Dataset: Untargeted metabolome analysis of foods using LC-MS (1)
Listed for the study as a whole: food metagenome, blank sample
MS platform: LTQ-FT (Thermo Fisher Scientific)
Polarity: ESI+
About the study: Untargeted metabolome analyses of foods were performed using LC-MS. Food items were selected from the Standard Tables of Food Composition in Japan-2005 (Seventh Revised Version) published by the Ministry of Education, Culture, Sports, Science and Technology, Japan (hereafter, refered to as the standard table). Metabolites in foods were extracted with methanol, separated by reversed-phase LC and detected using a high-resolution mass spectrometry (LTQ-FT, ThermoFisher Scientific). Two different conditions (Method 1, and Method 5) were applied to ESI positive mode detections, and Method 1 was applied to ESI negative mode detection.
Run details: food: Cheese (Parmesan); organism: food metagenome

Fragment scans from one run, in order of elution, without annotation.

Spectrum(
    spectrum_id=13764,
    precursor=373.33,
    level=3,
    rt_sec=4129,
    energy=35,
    moz=[355.3883, 337.3698, 319.2173, 309.2511, 295.2528, 227.1996, 220.4930],
    intensity=[100, 7, 5, 1, 3, 4, 2]
)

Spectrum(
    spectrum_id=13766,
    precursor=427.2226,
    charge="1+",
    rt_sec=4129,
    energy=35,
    moz=[409.3578, 391.1666, 374.2832, 373.2010, 356.3851, 355.3683, 296.0694, 262.0209, 234.1604, 166.0450],
    intensity=[14, 4, 15, 37, 5, 9, 31, 100, 22, 7]
)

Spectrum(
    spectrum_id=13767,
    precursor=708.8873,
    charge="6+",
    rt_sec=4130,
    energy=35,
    moz=[1985.7786, 1001.5246, 976.3105, 795.6758, 781.3181, 764.2958, 761.7468, 747.5139, 744.5599, 692.2852],
    intensity=[94, 45, 35, 100, 64, 29, 49, 32, 29, 39]
)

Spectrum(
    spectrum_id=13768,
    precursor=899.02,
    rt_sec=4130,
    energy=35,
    moz=[883.1183, 881.4095, 878.9390, 876.1450, 874.9249, 869.1301, 864.6699, 831.4555, 811.6184, 810.5839],
    intensity=[43, 72, 100, 71, 58, 45, 86, 38, 61, 99]
)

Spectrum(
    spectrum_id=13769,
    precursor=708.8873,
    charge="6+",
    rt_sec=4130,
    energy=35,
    moz=[1994.9149, 1980.5182, 1977.3333, 977.0606, 976.2974, 801.8824, 798.4615, 795.9975, 795.1870, 781.6268],
    intensity=[64, 71, 74, 74, 68, 69, 74, 100, 79, 88]
)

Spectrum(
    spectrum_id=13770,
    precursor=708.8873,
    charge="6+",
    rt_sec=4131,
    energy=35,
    moz=[976.6089, 801.8277, 798.3813, 795.8766, 786.6169, 781.3304, 764.2949, 761.6577, 698.9986, 677.2248],
    intensity=[65, 55, 49, 91, 39, 100, 52, 49, 42, 33]
)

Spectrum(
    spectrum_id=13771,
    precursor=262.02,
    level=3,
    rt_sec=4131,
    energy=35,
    moz=[234.1168, 147.9138],
    intensity=[100, 1]
)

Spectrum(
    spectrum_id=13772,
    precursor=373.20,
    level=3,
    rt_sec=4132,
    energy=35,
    moz=[355.9412, 355.3370, 337.6165, 337.0066, 319.5508, 318.1998, 245.1041],
    intensity=[3, 100, 7, 11, 4, 3, 1]
)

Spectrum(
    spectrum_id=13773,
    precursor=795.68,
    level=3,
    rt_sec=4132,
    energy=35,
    moz=[785.2595, 782.7916, 781.6070, 777.4914, 773.9733, 759.0402, 752.2823, 740.3651, 683.1492, 670.8170],
    intensity=[50, 58, 82, 100, 43, 81, 95, 50, 33, 61]
)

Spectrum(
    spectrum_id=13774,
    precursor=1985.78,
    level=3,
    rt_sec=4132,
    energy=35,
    moz=[1983.2727, 1978.7830, 1966.1169, 1954.2256, 1943.4871, 1938.5510, 1922.8557, 1921.8743, 1828.6741, 1817.4609],
    intensity=[36, 36, 30, 26, 88, 46, 100, 28, 22, 28]
)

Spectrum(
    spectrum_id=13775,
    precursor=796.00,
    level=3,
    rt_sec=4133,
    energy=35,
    moz=[784.2667, 783.5989, 781.6843, 778.9891, 764.3087, 761.5604, 755.6233, 750.5557, 745.6218, 674.8481],
    intensity=[72, 36, 58, 39, 100, 71, 63, 69, 26, 37]
)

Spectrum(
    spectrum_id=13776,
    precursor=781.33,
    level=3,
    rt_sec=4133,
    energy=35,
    moz=[770.4731, 767.4776, 736.5571, 735.8427, 715.2939, 644.8218, 462.0361, 294.0354, 245.2947],
    intensity=[100, 76, 16, 13, 13, 16, 5, 11, 15]
)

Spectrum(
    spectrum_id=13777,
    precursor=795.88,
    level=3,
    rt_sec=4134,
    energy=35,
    moz=[784.9829, 759.7442, 755.1212, 743.6484, 738.2366, 729.0686, 693.6900, 531.7617, 492.2153, 255.3936],
    intensity=[100, 11, 23, 9, 28, 12, 6, 12, 12, 8]
)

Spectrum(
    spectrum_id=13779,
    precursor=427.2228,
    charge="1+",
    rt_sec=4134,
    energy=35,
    moz=[409.3221, 391.1869, 374.2892, 373.2043, 355.1316, 296.0977, 268.1129, 262.0910, 234.1948, 166.0469],
    intensity=[19, 2, 10, 24, 2, 41, 6, 100, 18, 8]
)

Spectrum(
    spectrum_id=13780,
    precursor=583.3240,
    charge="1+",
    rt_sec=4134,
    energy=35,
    moz=[566.1603, 565.2724, 537.2597, 493.0413, 465.7734, 429.4717, 421.3182, 341.3376, 299.1298, 297.2697],
    intensity=[4, 100, 1, 1, 2, 3, 2, 38, 1, 5]
)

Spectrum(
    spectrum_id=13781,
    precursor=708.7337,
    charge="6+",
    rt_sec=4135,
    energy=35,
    moz=[1999.5048, 977.2397, 976.3602, 801.6246, 795.5731, 786.8314, 781.4341, 764.1535, 761.8893, 692.3834],
    intensity=[32, 37, 60, 55, 64, 35, 100, 35, 37, 31]
)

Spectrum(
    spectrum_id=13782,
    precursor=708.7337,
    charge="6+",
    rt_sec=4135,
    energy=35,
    moz=[1996.5302, 1994.2030, 1976.3883, 1973.9493, 1971.3982, 1001.4316, 976.4941, 796.1177, 795.3250, 781.4662],
    intensity=[88, 100, 47, 49, 63, 52, 55, 64, 44, 67]
)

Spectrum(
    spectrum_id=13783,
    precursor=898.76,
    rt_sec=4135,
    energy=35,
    moz=[882.8182, 880.6274, 874.7449, 869.1169, 864.4479, 860.0301, 846.1426, 827.5517, 810.6534, 770.6544],
    intensity=[100, 43, 58, 29, 31, 31, 28, 26, 70, 28]
)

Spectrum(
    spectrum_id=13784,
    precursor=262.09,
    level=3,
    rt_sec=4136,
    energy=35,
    moz=[234.1160],
    intensity=[100]
)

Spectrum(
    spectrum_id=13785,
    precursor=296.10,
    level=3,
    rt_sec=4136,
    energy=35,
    moz=[268.1369, 267.5221],
    intensity=[100, 3]
)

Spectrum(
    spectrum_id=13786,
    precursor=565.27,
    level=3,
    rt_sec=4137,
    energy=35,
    moz=[550.5807, 547.5014, 421.3585, 369.2040, 341.4143],
    intensity=[1, 3, 3, 1, 100]
)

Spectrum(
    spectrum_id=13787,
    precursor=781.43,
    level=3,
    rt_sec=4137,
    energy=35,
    moz=[770.7205, 764.4951, 758.4913, 755.5533, 753.0517, 741.9217, 734.3160, 724.8486, 723.2324, 686.9398],
    intensity=[100, 37, 61, 46, 41, 35, 22, 23, 23, 44]
)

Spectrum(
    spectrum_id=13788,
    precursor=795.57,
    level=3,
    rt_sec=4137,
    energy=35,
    moz=[785.2929, 784.6650, 783.4044, 781.9210, 775.5262, 756.4579, 752.4518, 747.7106, 693.0420, 626.2203],
    intensity=[100, 91, 33, 74, 33, 20, 10, 19, 19, 10]
)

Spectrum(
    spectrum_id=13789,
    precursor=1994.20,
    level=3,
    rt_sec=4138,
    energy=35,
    moz=[1990.5032, 1983.0085, 1973.4761, 1959.6790, 1953.1111, 1951.8547, 1943.1335, 1927.9207, 1915.3606, 1868.3496],
    intensity=[76, 42, 100, 88, 91, 61, 40, 84, 52, 95]
)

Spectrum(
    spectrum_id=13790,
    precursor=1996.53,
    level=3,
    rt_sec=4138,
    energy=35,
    moz=[1994.9202, 1987.9646, 1982.5359, 1981.5815, 1979.7993, 1977.7161, 1918.7004, 1911.6658, 1908.9807, 1884.0999],
    intensity=[49, 59, 31, 47, 38, 50, 100, 39, 35, 31]
)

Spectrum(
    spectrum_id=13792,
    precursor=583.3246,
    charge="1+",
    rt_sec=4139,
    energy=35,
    moz=[566.2086, 565.3343, 551.1834, 539.3487, 489.5375, 465.4147, 405.9322, 367.4061, 351.7122, 297.2717],
    intensity=[7, 100, 2, 1, 1, 3, 3, 1, 1, 4]
)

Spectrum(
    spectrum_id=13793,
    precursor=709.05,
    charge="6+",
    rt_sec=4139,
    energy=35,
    moz=[1993.2777, 1988.8907, 1001.3335, 977.0746, 951.9658, 801.5997, 795.8651, 781.2897, 761.7576, 692.2109],
    intensity=[100, 44, 31, 25, 41, 36, 51, 35, 40, 25]
)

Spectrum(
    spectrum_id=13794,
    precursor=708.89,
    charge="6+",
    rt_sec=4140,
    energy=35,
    moz=[1990.6788, 1979.3114, 976.6328, 801.4532, 798.3438, 795.6964, 786.9178, 781.4476, 764.2795, 692.4031],
    intensity=[30, 32, 79, 58, 36, 100, 32, 56, 35, 29]
)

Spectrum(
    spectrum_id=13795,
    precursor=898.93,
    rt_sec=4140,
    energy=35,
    moz=[883.1057, 874.9842, 868.6838, 864.6465, 863.3533, 835.3682, 833.9808, 831.3996, 811.5743, 810.6640],
    intensity=[100, 38, 40, 65, 33, 38, 39, 46, 41, 75]
)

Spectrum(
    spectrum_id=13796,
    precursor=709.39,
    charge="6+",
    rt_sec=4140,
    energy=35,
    moz=[1001.8487, 976.5256, 951.9628, 802.0140, 801.1783, 798.3515, 795.5789, 781.2554, 764.2426, 686.8442],
    intensity=[32, 25, 27, 40, 25, 45, 100, 48, 26, 28]
)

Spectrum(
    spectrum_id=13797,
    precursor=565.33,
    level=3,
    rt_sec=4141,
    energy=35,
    moz=[547.2215, 521.6889, 421.6918, 416.5382, 341.4384, 285.2080, 281.2591],
    intensity=[1, 1, 2, 1, 100, 1, 2]
)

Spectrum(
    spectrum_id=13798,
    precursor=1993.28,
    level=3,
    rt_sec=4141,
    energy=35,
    moz=[1986.8174, 1982.5847, 1974.4729, 1967.5491, 1915.6125, 1906.3687, 1898.9390, 1895.1716, 1893.9890, 1859.2417],
    intensity=[10, 100, 42, 12, 24, 7, 14, 7, 11, 25]
)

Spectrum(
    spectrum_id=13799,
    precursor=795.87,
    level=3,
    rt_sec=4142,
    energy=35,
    moz=[785.5477, 782.5399, 779.3823, 776.7009, 758.9619, 756.3478, 747.3256, 722.1141, 706.3538, 702.9437],
    intensity=[100, 60, 81, 91, 60, 82, 71, 90, 77, 86]
)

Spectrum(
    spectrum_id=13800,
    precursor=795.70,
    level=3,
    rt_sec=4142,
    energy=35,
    moz=[785.3452, 784.3764, 781.8875, 779.1624, 777.6610, 774.9773, 721.7401, 717.2310, 715.5717, 459.4254],
    intensity=[100, 23, 51, 43, 53, 48, 34, 48, 28, 32]
)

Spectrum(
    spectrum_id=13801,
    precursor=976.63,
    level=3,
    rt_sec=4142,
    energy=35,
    moz=[965.6182, 961.9429, 961.2476, 940.6238, 919.4742, 917.5984, 915.9600, 879.6810, 859.3808, 770.1565],
    intensity=[42, 43, 36, 39, 100, 20, 68, 44, 27, 45]
)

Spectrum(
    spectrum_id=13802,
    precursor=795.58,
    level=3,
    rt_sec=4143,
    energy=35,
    moz=[784.8055, 782.1580, 765.6638, 761.4786, 755.7780, 742.0244, 732.7229, 730.6199, 722.1004, 701.6107],
    intensity=[63, 90, 85, 76, 57, 100, 71, 77, 83, 73]
)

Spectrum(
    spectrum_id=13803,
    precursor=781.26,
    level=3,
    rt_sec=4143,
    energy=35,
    moz=[772.6532, 771.2109, 770.2119, 757.5988, 745.0058, 735.1610, 728.6402, 726.5767, 703.3864, 549.8376],
    intensity=[40, 4, 100, 6, 20, 5, 62, 18, 17, 15]
)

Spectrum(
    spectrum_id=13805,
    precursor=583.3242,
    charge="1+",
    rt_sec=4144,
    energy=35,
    moz=[566.5388, 565.3271, 555.2839, 521.9355, 503.8340, 479.4367, 448.5201, 421.3601, 341.3901, 297.0765],
    intensity=[2, 100, 1, 2, 2, 2, 1, 3, 41, 4]
)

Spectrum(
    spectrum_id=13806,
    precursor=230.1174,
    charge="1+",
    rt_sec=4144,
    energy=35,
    moz=[212.1063],
    intensity=[100]
)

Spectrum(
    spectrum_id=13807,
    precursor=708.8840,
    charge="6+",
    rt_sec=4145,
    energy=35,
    moz=[1999.2740, 1995.5160, 1989.5482, 802.0137, 801.2076, 798.3651, 795.4013, 781.3928, 761.7205, 692.4124],
    intensity=[68, 52, 57, 55, 44, 100, 90, 64, 77, 58]
)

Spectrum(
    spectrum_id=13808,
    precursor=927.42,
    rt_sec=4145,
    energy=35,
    moz=[908.3952, 899.7634, 899.1423, 893.4131, 880.1954, 857.5967, 839.3350, 818.6207, 810.4008, 790.9269],
    intensity=[100, 54, 69, 49, 78, 66, 49, 66, 78, 62]
)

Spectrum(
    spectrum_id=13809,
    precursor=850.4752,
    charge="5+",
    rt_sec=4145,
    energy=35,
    moz=[1996.1703, 1992.8820, 1985.7289, 1001.5421, 997.7238, 976.6746, 952.0657, 919.2271, 828.0593, 801.5881],
    intensity=[90, 14, 13, 100, 18, 61, 21, 14, 13, 14]
)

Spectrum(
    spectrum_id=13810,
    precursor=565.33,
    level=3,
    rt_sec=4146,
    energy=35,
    moz=[506.3397, 421.4147, 410.9962, 341.3533, 273.8898, 207.1548, 198.5466],
    intensity=[2, 3, 2, 100, 1, 2, 2]
)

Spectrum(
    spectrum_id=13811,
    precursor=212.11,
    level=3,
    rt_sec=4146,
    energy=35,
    moz=[194.1262, 184.0607, 170.0398, 169.0514, 168.0864, 133.9719],
    intensity=[6, 100, 13, 1, 3, 2]
)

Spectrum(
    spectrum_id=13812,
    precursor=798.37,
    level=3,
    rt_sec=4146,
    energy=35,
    moz=[696.3707, 675.5215, 436.0813, 378.0301, 208.6411],
    intensity=[100, 100, 54, 26, 33]
)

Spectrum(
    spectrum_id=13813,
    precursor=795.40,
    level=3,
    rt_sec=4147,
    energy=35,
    moz=[784.1671, 776.6666, 761.1945, 759.6529, 755.7537, 748.5889, 745.6492, 621.0540, 611.0252, 271.1731],
    intensity=[69, 20, 100, 26, 50, 51, 15, 65, 47, 71]
)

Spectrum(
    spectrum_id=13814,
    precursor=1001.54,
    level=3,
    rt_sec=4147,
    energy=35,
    moz=[977.1016, 968.5941, 965.7944, 941.5464, 932.7698, 915.7899, 907.1118, 807.1226, 662.4728, 646.3658],
    intensity=[68, 48, 53, 59, 49, 59, 55, 51, 100, 62]
)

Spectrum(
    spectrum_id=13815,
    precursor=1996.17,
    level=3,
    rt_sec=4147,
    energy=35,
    moz=[1993.2358, 1989.4495, 1984.8562, 1983.8843, 1954.7644, 1945.5928, 1937.1262, 1928.1882, 1902.2864, 1886.7925],
    intensity=[100, 9, 4, 5, 6, 11, 8, 8, 5, 18]
)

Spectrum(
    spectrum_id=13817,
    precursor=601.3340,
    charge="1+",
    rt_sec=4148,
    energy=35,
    moz=[583.5458, 582.4956, 557.1794, 551.2800, 534.3093, 472.4114, 467.4093, 466.0596, 373.2496, 299.7292],
    intensity=[100, 77, 80, 48, 52, 35, 47, 43, 51, 46]
)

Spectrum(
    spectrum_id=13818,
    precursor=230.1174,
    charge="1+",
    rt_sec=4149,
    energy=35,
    moz=[212.1049],
    intensity=[100]
)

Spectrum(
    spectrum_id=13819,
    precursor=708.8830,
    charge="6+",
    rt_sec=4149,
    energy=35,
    moz=[1001.5034, 976.5273, 801.5690, 798.2686, 795.7581, 781.3312, 775.8785, 764.2562, 761.7030, 699.4996],
    intensity=[28, 68, 48, 31, 100, 67, 18, 20, 25, 21]
)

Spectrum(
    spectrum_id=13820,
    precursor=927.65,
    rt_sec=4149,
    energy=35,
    moz=[914.2556, 909.9510, 908.9511, 908.2839, 900.0529, 899.0558, 880.2459, 874.5954, 818.6724, 810.5158],
    intensity=[29, 27, 60, 29, 35, 23, 100, 25, 44, 36]
)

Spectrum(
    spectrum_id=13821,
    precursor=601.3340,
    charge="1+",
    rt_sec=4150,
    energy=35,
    moz=[592.8379, 584.3477, 582.8492, 582.0067, 567.1623, 566.2590, 543.7902, 487.5323, 456.7883, 341.1330],
    intensity=[35, 100, 30, 32, 23, 52, 43, 38, 38, 30]
)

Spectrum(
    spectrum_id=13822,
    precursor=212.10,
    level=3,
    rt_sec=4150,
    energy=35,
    moz=[194.0726, 184.0017, 170.0565, 169.2615, 168.1388, 167.1602, 134.0532],
    intensity=[5, 100, 15, 1, 3, 2, 3]
)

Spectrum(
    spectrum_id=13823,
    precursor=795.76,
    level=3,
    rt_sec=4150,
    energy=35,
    moz=[785.0342, 784.3869, 765.5206, 763.9877, 760.9796, 729.7568, 715.9961, 707.8536, 697.5652, 526.6673],
    intensity=[37, 37, 25, 100, 37, 44, 38, 52, 29, 19]
)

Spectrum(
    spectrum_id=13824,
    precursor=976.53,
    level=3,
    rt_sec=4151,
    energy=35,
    moz=[956.3262, 951.8823, 942.2850, 915.4156, 819.5609, 810.4440, 794.1983, 440.4462, 428.8881],
    intensity=[84, 76, 54, 100, 23, 56, 83, 20, 11]
)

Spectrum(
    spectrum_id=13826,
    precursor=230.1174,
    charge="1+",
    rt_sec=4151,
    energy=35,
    moz=[212.1358],
    intensity=[100]
)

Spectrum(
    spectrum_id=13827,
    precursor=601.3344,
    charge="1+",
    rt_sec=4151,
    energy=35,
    moz=[584.1385, 583.3167, 582.4435, 569.5126, 565.3102, 512.3908, 502.4261, 451.1709, 449.4110, 374.0609],
    intensity=[38, 39, 100, 27, 41, 54, 39, 34, 27, 29]
)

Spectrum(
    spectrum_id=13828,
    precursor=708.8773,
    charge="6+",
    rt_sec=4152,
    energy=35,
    moz=[1993.9558, 976.6127, 801.5137, 798.5139, 795.6765, 782.0722, 781.1799, 764.3246, 761.9089, 692.1900],
    intensity=[42, 77, 60, 48, 100, 42, 100, 57, 52, 72]
)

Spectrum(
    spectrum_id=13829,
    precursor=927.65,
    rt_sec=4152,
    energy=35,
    moz=[914.0613, 909.4962, 908.7160, 892.5527, 882.6671, 881.0402, 880.2792, 818.9586, 811.3627, 790.1781],
    intensity=[49, 34, 81, 50, 39, 32, 100, 84, 30, 42]
)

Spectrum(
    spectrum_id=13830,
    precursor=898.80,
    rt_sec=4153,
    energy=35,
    moz=[882.8454, 880.6746, 874.6535, 869.1016, 865.0944, 861.6400, 837.4429, 831.9183, 811.7054, 810.6078],
    intensity=[62, 27, 100, 37, 27, 31, 30, 26, 33, 47]
)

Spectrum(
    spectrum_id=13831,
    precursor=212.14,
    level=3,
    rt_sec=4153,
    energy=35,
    moz=[194.0531, 184.1083, 170.0439, 169.1170, 168.1202, 167.0719, 134.0993],
    intensity=[6, 100, 15, 1, 2, 2, 3]
)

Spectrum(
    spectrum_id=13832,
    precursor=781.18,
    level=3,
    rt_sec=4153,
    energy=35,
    moz=[772.3622, 770.0545, 767.5644, 736.5538, 729.2733, 722.1412, 674.7775, 672.7331, 656.1237, 632.5994],
    intensity=[61, 68, 100, 14, 72, 58, 23, 10, 15, 11]
)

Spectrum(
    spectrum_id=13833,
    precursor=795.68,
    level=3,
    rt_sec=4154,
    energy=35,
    moz=[784.9503, 782.2983, 781.6417, 778.6198, 764.3161, 761.4985, 755.9967, 733.5770, 723.5078, 655.5176],
    intensity=[100, 29, 33, 28, 54, 71, 34, 29, 43, 17]
)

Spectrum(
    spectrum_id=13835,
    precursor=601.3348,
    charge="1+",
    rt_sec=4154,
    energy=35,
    moz=[583.3889, 582.3693, 570.2791, 557.3876, 536.2242, 535.1920, 451.1246, 437.1438, 407.4625, 265.0906],
    intensity=[54, 100, 38, 40, 44, 30, 36, 35, 52, 29]
)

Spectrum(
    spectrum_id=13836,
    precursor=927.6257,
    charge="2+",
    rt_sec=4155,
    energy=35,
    moz=[1119.2170, 1038.8416, 1027.3289, 1024.8899, 1008.7338, 1006.4442, 981.3218, 880.2027, 818.7816, 790.3727],
    intensity=[54, 43, 100, 45, 67, 45, 56, 87, 48, 44]
)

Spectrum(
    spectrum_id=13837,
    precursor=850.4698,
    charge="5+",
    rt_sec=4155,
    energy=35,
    moz=[1997.7418, 1981.7136, 1977.1584, 1975.3455, 1939.9681, 1001.3249, 976.4825, 951.9411, 941.7553, 882.8398],
    intensity=[66, 38, 67, 43, 100, 87, 88, 65, 50, 32]
)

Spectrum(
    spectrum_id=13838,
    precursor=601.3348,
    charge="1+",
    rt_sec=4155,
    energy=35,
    moz=[593.9315, 584.0557, 539.2964, 529.5628, 527.8058, 520.4767, 504.4299, 471.0003, 421.8021, 188.7932],
    intensity=[55, 54, 68, 100, 50, 65, 47, 53, 54, 82]
)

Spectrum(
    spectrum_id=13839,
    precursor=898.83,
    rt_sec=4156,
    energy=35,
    moz=[883.0528, 880.8954, 874.8063, 869.1019, 864.4506, 861.7467, 811.5994, 810.5915, 791.2227, 788.5403],
    intensity=[59, 59, 100, 100, 36, 49, 65, 51, 36, 36]
)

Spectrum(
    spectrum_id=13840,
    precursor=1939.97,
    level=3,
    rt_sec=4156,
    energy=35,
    moz=[1937.1919, 1926.5840, 1925.6196, 1924.2981, 1920.2600, 1898.1707, 1896.4106, 1889.8462, 1878.9321, 1876.0439],
    intensity=[59, 49, 44, 12, 15, 12, 13, 100, 31, 17]
)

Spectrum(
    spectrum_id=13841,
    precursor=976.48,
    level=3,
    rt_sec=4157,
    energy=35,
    moz=[964.9348, 956.7360, 951.6782, 947.8181, 941.1880, 931.3022, 915.2018, 883.4778, 882.2191, 814.9611],
    intensity=[94, 57, 64, 100, 66, 55, 52, 56, 70, 55]
)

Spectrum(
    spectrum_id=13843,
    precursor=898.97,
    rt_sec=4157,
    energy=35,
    moz=[883.1402, 881.9023, 881.2373, 874.8873, 865.0577, 848.3702, 835.5812, 821.8660, 811.5632, 810.4987],
    intensity=[76, 30, 49, 90, 41, 37, 30, 29, 38, 100]
)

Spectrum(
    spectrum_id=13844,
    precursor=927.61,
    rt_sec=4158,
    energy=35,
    moz=[915.8409, 914.0323, 908.7500, 902.6943, 891.5593, 880.7604, 818.7404, 811.7064, 810.5472, 790.0518],
    intensity=[28, 30, 75, 76, 29, 100, 30, 30, 31, 51]
)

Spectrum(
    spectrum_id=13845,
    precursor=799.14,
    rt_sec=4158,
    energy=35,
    moz=[788.1742, 785.1994, 783.5460, 781.5671, 775.8851, 771.1702, 763.0543, 761.8912, 732.0768, 713.6658],
    intensity=[72, 97, 100, 92, 67, 64, 80, 82, 75, 86]
)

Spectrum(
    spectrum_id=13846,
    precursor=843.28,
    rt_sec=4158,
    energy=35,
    moz=[833.0041, 830.0930, 827.2890, 824.1924, 818.1141, 812.9443, 782.8586, 776.0905, 752.1992, 747.9070],
    intensity=[37, 34, 40, 100, 95, 49, 41, 64, 33, 46]
)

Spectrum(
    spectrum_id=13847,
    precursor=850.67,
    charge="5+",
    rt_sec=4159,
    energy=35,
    moz=[1995.2662, 1990.1775, 1986.5931, 1002.0067, 1001.2232, 997.0164, 976.6827, 969.8810, 951.9556, 951.3504],
    intensity=[31, 27, 31, 73, 90, 20, 100, 35, 35, 21]
)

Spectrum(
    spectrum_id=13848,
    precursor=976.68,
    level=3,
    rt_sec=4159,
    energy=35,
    moz=[961.9426, 948.1077, 941.7246, 923.5533, 919.3064, 918.1855, 889.9210, 827.1912, 783.8790, 746.9677],
    intensity=[100, 53, 52, 41, 72, 48, 51, 69, 55, 44]
)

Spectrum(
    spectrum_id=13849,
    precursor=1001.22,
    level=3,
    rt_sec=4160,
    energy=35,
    moz=[988.3818, 976.8123, 973.0854, 967.6506, 940.0349, 935.8401, 934.0115, 919.3470, 900.9977, 841.1154],
    intensity=[21, 100, 22, 29, 23, 11, 12, 13, 14, 19]
)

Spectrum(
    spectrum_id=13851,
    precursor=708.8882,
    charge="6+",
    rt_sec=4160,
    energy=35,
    moz=[976.5826, 952.1060, 802.3640, 801.4247, 798.0322, 795.7617, 781.5257, 780.9094, 761.8969, 692.1522],
    intensity=[100, 62, 55, 49, 49, 96, 55, 70, 57, 84]
)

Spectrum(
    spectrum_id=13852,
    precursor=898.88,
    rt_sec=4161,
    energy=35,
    moz=[882.7557, 878.7470, 876.5674, 874.7346, 870.9496, 869.1227, 864.6443, 811.5229, 810.6119, 794.0447],
    intensity=[62, 40, 44, 100, 31, 34, 35, 52, 71, 35]
)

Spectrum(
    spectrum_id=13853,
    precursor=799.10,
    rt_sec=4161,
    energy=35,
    moz=[788.2191, 785.7888, 783.7982, 782.2363, 774.8306, 770.7186, 769.2484, 716.6103, 713.5507, 682.5216],
    intensity=[71, 68, 65, 42, 33, 100, 89, 22, 24, 24]
)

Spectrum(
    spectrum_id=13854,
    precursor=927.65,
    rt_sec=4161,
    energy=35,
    moz=[909.0154, 908.3066, 903.1347, 899.0423, 882.6916, 880.6690, 880.0396, 848.0911, 818.8882, 810.6259],
    intensity=[96, 98, 38, 39, 47, 49, 51, 33, 100, 84]
)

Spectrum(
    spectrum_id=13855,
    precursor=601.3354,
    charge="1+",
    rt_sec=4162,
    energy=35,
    moz=[584.5361, 583.7981, 575.1867, 566.2831, 560.1931, 555.6811, 489.4458, 439.4359, 400.1929, 390.0280],
    intensity=[100, 41, 50, 30, 30, 23, 26, 24, 24, 26]
)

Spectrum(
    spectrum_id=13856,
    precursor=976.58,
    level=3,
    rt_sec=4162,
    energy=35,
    moz=[961.7031, 951.7142, 941.2439, 940.5439, 908.8953, 906.4155, 784.5241, 718.9008, 605.3970, 572.2586],
    intensity=[26, 42, 19, 15, 100, 40, 19, 43, 23, 13]
)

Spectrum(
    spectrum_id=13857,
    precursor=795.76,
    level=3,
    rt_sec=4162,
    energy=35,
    moz=[784.7680, 776.4784, 775.1865, 772.9651, 764.8134, 748.2770, 670.0806, 600.8110, 556.8262, 532.9389],
    intensity=[65, 76, 72, 53, 100, 75, 60, 30, 41, 37]
)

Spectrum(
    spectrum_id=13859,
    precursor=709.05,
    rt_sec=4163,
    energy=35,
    moz=[700.8702, 697.2690, 695.9534, 692.6357, 691.9788, 690.3995, 686.9349, 682.9378, 681.9893, 662.4599],
    intensity=[53, 48, 54, 45, 93, 55, 46, 64, 100, 62]
)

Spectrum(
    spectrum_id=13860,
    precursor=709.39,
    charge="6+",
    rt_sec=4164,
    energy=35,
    moz=[1001.2070, 976.4851, 802.1733, 801.4050, 798.4655, 795.6938, 781.1686, 764.1218, 761.6619, 692.4233],
    intensity=[48, 57, 45, 38, 65, 100, 40, 36, 67, 58]
)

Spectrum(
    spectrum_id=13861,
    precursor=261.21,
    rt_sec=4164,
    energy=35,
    moz=[247.2293, 242.9111, 233.0143, 230.1675, 225.0676, 207.0204, 205.1943, 202.0080, 136.0441, 119.9934],
    intensity=[3, 100, 14, 6, 76, 8, 2, 2, 8, 3]
)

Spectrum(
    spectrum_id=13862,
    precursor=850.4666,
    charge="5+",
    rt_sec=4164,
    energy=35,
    moz=[1982.9806, 1911.9216, 1001.6653, 1000.9653, 997.0538, 976.5542, 971.7735, 951.7844, 919.5330, 828.0013],
    intensity=[94, 26, 40, 28, 16, 100, 11, 28, 14, 13]
)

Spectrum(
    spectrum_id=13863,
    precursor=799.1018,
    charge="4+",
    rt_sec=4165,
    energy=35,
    moz=[1996.9203, 1990.5533, 1969.4601, 1968.4354, 1960.6417, 911.6702, 893.1353, 882.8069, 878.9798, 787.6260],
    intensity=[57, 100, 57, 35, 89, 76, 51, 48, 32, 27]
)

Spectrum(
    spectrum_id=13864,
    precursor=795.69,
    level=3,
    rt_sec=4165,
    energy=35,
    moz=[784.9163, 779.3483, 765.3317, 764.1486, 751.6208, 698.0313, 694.9281, 685.4363, 539.3680, 456.1907],
    intensity=[29, 19, 17, 45, 100, 36, 24, 15, 11, 6]
)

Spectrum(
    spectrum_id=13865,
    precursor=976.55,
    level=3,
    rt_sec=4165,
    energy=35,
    moz=[962.0772, 947.3495, 924.9990, 922.9772, 916.4710, 910.9926, 876.2221, 819.3266, 671.5295, 605.2590],
    intensity=[47, 89, 44, 33, 40, 64, 100, 77, 20, 28]
)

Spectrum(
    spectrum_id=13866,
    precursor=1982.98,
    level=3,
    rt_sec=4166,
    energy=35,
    moz=[1979.9111, 1976.1926, 1974.8518, 1969.3103, 1965.6160, 1957.9021, 1955.0559, 1947.3894, 1922.7717, 1920.5115],
    intensity=[65, 35, 100, 7, 9, 8, 12, 9, 8, 15]
)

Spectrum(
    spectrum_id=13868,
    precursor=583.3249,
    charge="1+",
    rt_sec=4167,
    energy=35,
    moz=[573.6106, 565.4405, 564.7603, 541.7292, 537.1948, 527.7035, 518.0097, 410.3002, 368.9815, 341.3836],
    intensity=[2, 100, 17, 2, 2, 2, 3, 2, 2, 50]
)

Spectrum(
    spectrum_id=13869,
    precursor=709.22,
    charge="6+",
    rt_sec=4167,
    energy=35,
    moz=[1981.8147, 1001.3204, 976.5789, 801.9985, 800.8862, 797.8004, 795.7017, 786.8229, 781.4238, 692.4547],
    intensity=[39, 54, 61, 80, 31, 34, 85, 34, 100, 37]
)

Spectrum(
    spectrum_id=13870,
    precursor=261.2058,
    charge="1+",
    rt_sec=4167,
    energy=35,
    moz=[246.0413, 242.9897, 233.1483, 225.1226, 218.2540, 216.0782, 215.0783, 206.1608, 193.2368, 120.0498],
    intensity=[3, 100, 16, 88, 2, 12, 5, 3, 3, 7]
)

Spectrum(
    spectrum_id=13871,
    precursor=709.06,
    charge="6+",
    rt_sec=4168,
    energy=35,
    moz=[1979.8822, 1964.2115, 976.6180, 951.7295, 801.3366, 798.2612, 795.6332, 781.4726, 761.6398, 692.2623],
    intensity=[26, 37, 26, 22, 24, 24, 100, 54, 39, 26]
)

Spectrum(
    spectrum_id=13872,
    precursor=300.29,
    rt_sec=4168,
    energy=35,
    moz=[283.0814, 282.2831, 264.9810],
    intensity=[1, 100, 1]
)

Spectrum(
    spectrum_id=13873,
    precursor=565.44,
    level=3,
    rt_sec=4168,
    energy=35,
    moz=[547.4508, 492.5025, 434.4196, 421.3259, 341.4156],
    intensity=[2, 1, 2, 2, 100]
)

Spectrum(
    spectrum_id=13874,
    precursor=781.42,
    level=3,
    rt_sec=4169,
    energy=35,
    moz=[771.1219, 770.3381, 761.6100, 736.0828, 725.8065, 722.2866, 715.4388, 703.9376, 600.5633, 346.3413],
    intensity=[43, 100, 72, 89, 99, 88, 97, 48, 33, 26]
)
